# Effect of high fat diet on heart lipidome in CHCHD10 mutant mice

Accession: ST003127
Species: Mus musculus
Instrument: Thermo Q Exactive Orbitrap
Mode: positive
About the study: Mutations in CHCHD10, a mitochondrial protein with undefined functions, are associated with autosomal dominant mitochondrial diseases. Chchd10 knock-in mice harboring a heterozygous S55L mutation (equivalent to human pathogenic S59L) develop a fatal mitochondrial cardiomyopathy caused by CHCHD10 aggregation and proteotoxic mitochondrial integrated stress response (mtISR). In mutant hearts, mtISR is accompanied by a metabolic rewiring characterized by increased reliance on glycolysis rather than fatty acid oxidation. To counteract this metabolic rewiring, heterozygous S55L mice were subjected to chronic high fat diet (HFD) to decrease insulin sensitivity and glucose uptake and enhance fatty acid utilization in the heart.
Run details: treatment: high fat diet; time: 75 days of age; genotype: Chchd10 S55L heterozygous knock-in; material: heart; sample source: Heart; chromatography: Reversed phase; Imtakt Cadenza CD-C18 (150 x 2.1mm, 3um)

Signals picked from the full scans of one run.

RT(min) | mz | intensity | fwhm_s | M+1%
22.80 | 872.7105 | 2.5e6 | 9 | 55
22.80 | 635.5956 | 1.1e6 | 8 | 59
22.80 | 617.5842 | 7.7e5 | 7 | 35
22.80 | 783.5725 | 3.2e5 | 37 | -
22.80 | 728.6519 | 3.0e5 | 15 | -
22.82 | 886.7470 | 1.2e6 | 23 | 70
22.82 | 704.6903 | 6.4e5 | 11 | -
22.82 | 913.7655 | 4.3e5 | 16 | -
22.82 | 819.5292 | 2.8e5 | 8 | -
22.82 | 822.7164 | 2.8e5 | 14 | -
22.84 | 834.7170 | 1.8e6 | 22 | 69
22.84 | 835.4855 | 8.4e5 | 11 | -
22.84 | 1171.7524 | 5.1e5 | 9 | 58
22.84 | 699.5937 | 4.6e5 | 12 | 58
22.84 | 652.6245 | 3.6e5 | 10 | 53
22.84 | 824.6005 | 3.0e5 | 5 | -
22.85 | 708.6486 | 7.2e5 | 12 | -
22.87 | 682.6337 | 1.1e6 | 13 | 56
22.87 | 636.5542 | 8.1e5 | 29 | 63
22.87 | 910.7501 | 4.0e5 | 6 | 54
22.87 | 369.3513 | 3.7e5 | 12 | -
22.87 | 945.7435 | 3.7e5 | 13 | -
22.87 | 752.5588 | 3.2e5 | 16 | -
22.87 | 655.6017 | 3.1e5 | 12 | -
22.87 | 820.8465 | 2.8e5 | 9 | -
22.89 | 828.6492 | 3.3e6 | 7 | 55
22.89 | 860.7326 | 2.2e6 | 14 | 68
22.89 | 653.6624 | 1.9e6 | 8 | 24
22.89 | 794.6192 | 1.1e6 | 8 | -
22.89 | 912.7636 | 7.1e5 | 18 | -
22.89 | 1182.9266 | 5.0e5 | 7 | 79
22.89 | 934.8048 | 5.0e5 | 18 | 71
22.89 | 653.5482 | 4.5e5 | 11 | -
22.89 | 1028.8009 | 4.1e5 | 11 | 93
22.89 | 810.6585 | 3.7e5 | 13 | -
22.89 | 654.5545 | 3.4e5 | 7 | -
22.89 | 645.5432 | 3.3e5 | 8 | -
22.89 | 607.5065 | 3.0e5 | 7 | -
22.89 | 1158.9048 | 2.8e5 | 8 | -
22.89 | 793.6125 | 2.8e5 | 8 | -
